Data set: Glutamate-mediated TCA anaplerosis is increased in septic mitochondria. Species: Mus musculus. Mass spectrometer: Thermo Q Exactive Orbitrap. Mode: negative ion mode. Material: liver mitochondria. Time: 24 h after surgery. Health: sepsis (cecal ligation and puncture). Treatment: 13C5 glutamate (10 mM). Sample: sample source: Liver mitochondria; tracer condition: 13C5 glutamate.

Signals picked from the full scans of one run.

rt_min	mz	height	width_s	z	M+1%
1.05	154.063	3.0e6	12	1	6
1.05	272.174	1.3e6	11	1	13
1.05	225.100	9.5e5	13	1	10
1.05	287.137	3.4e5	11	1	11
1.06	258.183	5.1e6	14	1	13
1.06	276.139	1.3e6	12	1	11
1.06	255.111	4.7e5	12	-	-
1.06	276.121	4.4e5	11	1	12
1.06	198.089	4.2e5	10	-	-
1.06	347.158	3.0e5	10	1	17
1.06	113.036	2.7e5	12	-	-
1.07	303.132	2.8e5	11	-	-
1.08	184.073	7.1e5	12	-	-
1.08	267.147	5.8e5	16	1	12
1.08	241.095	5.5e5	15	1	10
1.08	216.100	4.2e5	11	-	-
1.08	214.084	2.3e5	12	-	-
1.09	308.162	7.9e5	11	-	-
1.09	170.058	6.6e5	10	-	-
1.09	246.110	5.8e5	11	1	11
1.09	230.115	3.7e5	11	1	11
1.11	202.988	9.2e5	11	1	6
1.11	253.131	6.2e5	29	-	-
1.11	290.137	3.6e5	12	1	12
1.11	299.007	3.5e5	10	-	-
1.12	304.146	2.7e5	13	-	-
1.13	336.169	5.6e5	10	1	16
1.14	286.189	2.4e6	15	1	12
1.14	535.648	2.6e5	2	-	-
1.14	249.979	2.2e5	19	-	-
1.19	189.067	3.6e5	6	-	-
1.19	212.105	2.7e5	11	-	-
1.23	155.083	2.5e5	7	-	-
1.25	187.109	2.3e5	8	-	-
1.26	279.158	2.3e5	5	-	-
1.28	179.015	1.2e6	23	1	4
1.29	274.142	2.8e6	5	1	11
1.29	221.025	1.1e6	22	1	6
1.29	240.970	2.9e5	9	-	-
1.31	226.120	7.0e5	4	1	10
1.31	258.147	3.9e5	5	1	13
1.32	320.174	2.6e5	9	1	15
1.33	302.148	1.8e6	6	1	11
1.33	292.168	4.6e5	15	1	15
1.34	131.046	2.7e6	2	1	9
1.34	104.036	1.6e6	2	1	8
1.34	260.126	1.2e6	7	1	11
1.35	145.062	4.3e6	2	-	-
1.35	114.020	4.5e5	6	-	-
1.35	292.073	3.2e5	5	-	-
1.35	398.121	2.7e5	4	-	-
1.36	104.036	4.1e6	3	1	3
1.36	388.150	1.8e6	3	1	11
1.36	331.128	9.7e5	3	-	-
1.36	74.025	9.5e5	5	-	-
1.36	113.036	9.5e5	5	-	-
1.36	302.102	9.2e5	4	1	11
1.36	239.017	8.4e5	5	-	-
1.36	258.071	2.7e5	2	-	-
1.37	361.139	3.2e6	3	1	11
1.37	471.153	1.9e6	3	1	13
1.37	134.046	7.0e5	3	-	-
1.37	573.221	6.2e5	3	1	27
1.37	188.068	3.9e5	7	-	-
1.37	272.087	3.3e5	4	-	-
1.37	236.078	2.7e5	4	-	-
1.37	659.268	2.7e5	3	-	-
1.37	334.126	2.4e5	4	-	-
1.37	618.242	2.2e5	2	-	-
1.38	202.084	4.0e6	5	1	7
1.38	402.166	2.9e6	4	1	15
1.38	118.051	2.5e6	2	1	10
1.38	161.057	2.1e6	6	1	7
1.38	127.052	1.7e6	5	1	5
1.38	381.111	1.5e6	3	1	8
1.38	345.144	9.8e5	3	1	15
1.38	128.036	9.3e5	5	1	6
1.38	288.132	6.9e5	5	1	10
1.38	184.073	4.0e5	4	-	-
1.38	432.177	3.2e5	5	-	-
1.38	418.161	2.9e5	4	-	-
1.38	270.122	2.8e5	4	-	-
1.38	459.188	2.4e5	3	-	-
1.38	113.072	2.4e5	4	-	-
1.39	191.068	4.4e6	4	1	6
1.39	88.041	2.2e6	5	1	3
1.39	291.143	4.4e5	4	-	-
1.39	284.100	3.6e5	4	1	28
1.39	79.958	3.5e5	4	-	-
1.39	473.203	2.7e5	4	-	-
1.39	412.147	2.5e5	4	-	-
1.39	198.089	2.5e5	3	-	-
1.40	259.105	2.3e6	4	1	10
1.40	218.079	1.6e6	4	1	8
1.40	186.100	1.3e6	4	1	7
1.40	375.155	1.2e6	4	1	13
1.40	305.159	9.4e5	3	-	-
1.40	325.126	8.2e5	4	1	14
1.40	332.170	7.0e5	3	-	-
1.40	346.186	4.2e5	3	-	-
1.40	246.122	3.3e5	4	-	-
1.41	273.121	1.8e6	3	1	10
1.41	298.115	1.5e6	4	1	13
1.41	160.081	5.4e5	4	-	-
1.41	239.078	3.8e5	4	-	-
1.41	101.072	3.7e5	5	-	-
1.41	115.088	3.6e5	4	-	-
1.41	245.090	2.6e5	3	-	-
1.41	222.077	2.5e5	4	-	-
1.42	274.142	4.1e6	4	1	11
1.42	201.089	1.2e6	3	-	-
1.42	264.110	4.9e5	3	-	-
1.42	355.137	4.9e5	3	1	14
1.42	215.033	4.5e5	3	-	-
1.42	480.185	3.3e5	3	-	-
1.42	296.124	3.2e5	2	-	-
1.42	171.078	2.3e5	3	-	-
1.43	246.110	4.0e6	2	1	9
1.43	339.142	9.1e5	4	1	15
1.43	369.153	9.0e5	2	1	13
1.43	192.088	4.6e5	2	-	-
1.44	219.099	2.5e6	2	-	-
1.44	563.184	7.6e5	3	-	-
1.44	503.163	7.6e5	3	-	-
1.44	185.094	3.3e5	4	-	-
1.44	280.105	2.4e5	5	-	-
1.45	507.196	5.1e6	2	-	-
1.45	501.195	4.4e6	2	-	-
1.45	466.125	3.2e6	3	-	-
1.45	561.216	3.1e6	2	-	-
1.45	404.105	2.8e6	25	-	-
1.45	473.164	2.3e6	2	-	-
1.45	433.121	2.3e6	2	-	-
1.45	430.158	2.1e6	2	-	-
1.45	556.166	1.6e6	2	-	-
1.45	502.179	1.4e6	2	-	-
1.45	503.174	1.1e6	2	-	-
1.45	845.274	9.4e5	3	-	-
1.45	544.201	8.0e5	3	-	-
1.45	416.142	7.2e5	4	-	-
1.45	118.050	5.5e5	3	-	-
1.45	120.012	2.9e5	3	-	-
1.46	119.034	1.5e6	2	-	-
1.46	339.280	4.1e5	6	-	-
1.47	71.013	2.2e6	2	-	-
1.47	456.173	1.4e6	3	1	23
1.47	388.111	1.3e6	6	-	-
1.47	113.930	1.3e6	3	-	-
1.47	113.024	1.0e6	6	-	-
1.47	101.023	8.3e5	3	-	-
1.47	678.047	4.6e5	6	-	-
1.47	114.041	4.6e5	4	-	-
1.47	688.464	4.2e5	3	-	-
1.47	399.116	3.0e5	3	-	-
1.48	417.126	5.2e6	6	-	-
1.48	76.139	3.4e6	3	-	-
1.48	342.120	2.1e6	3	-	-
1.48	684.198	1.9e6	6	1	27
1.48	429.126	1.5e6	7	1	20
1.48	445.157	1.3e6	7	1	18
1.48	729.230	1.2e6	5	1	31
1.48	681.209	1.1e6	5	1	27
1.48	443.142	9.1e5	7	1	24
1.48	82.586	8.5e5	4	-	-
1.48	339.094	7.7e5	3	-	-
1.48	339.282	7.1e5	8	-	-
1.48	76.251	6.0e5	3	-	-
1.48	85.280	5.9e5	3	-	-
1.48	678.056	5.0e5	9	-	-
1.48	501.220	5.0e5	7	-	-
1.48	688.457	4.7e5	15	-	-
1.48	101.020	3.2e5	5	-	-
1.48	321.083	2.6e5	3	-	-
1.48	459.137	2.4e5	10	-	-
1.48	683.705	2.3e5	8	-	-
1.49	71.013	2.5e6	2	-	-
1.49	119.034	2.4e6	2	-	-
1.49	431.142	1.2e6	6	-	-
1.49	170.809	1.1e6	3	-	-
1.49	469.132	5.4e5	5	-	-
1.49	384.116	4.0e5	6	-	-
1.49	521.174	3.7e5	5	-	-
1.49	441.126	2.6e5	8	-	-
1.49	171.060	2.3e5	7	-	-
1.49	340.257	2.3e5	3	-	-
1.49	117.125	2.3e5	4	-	-
1.50	464.142	3.9e5	6	-	-
1.50	435.092	3.5e5	9	-	-
1.50	682.751	3.1e5	6	-	-
1.51	221.067	3.1e6	8	-	-
1.51	179.056	3.0e6	10	1	9
1.51	85.279	1.4e6	13	-	-
1.51	113.025	1.1e6	8	-	-
1.51	418.129	7.3e5	6	-	-
1.51	342.951	5.4e5	9	-	-
1.51	445.121	4.9e5	5	-	-
1.51	117.124	4.6e5	7	-	-
1.51	131.035	3.8e5	3	-	-
1.51	87.009	3.7e5	4	-	-
1.51	430.122	3.7e5	6	-	-
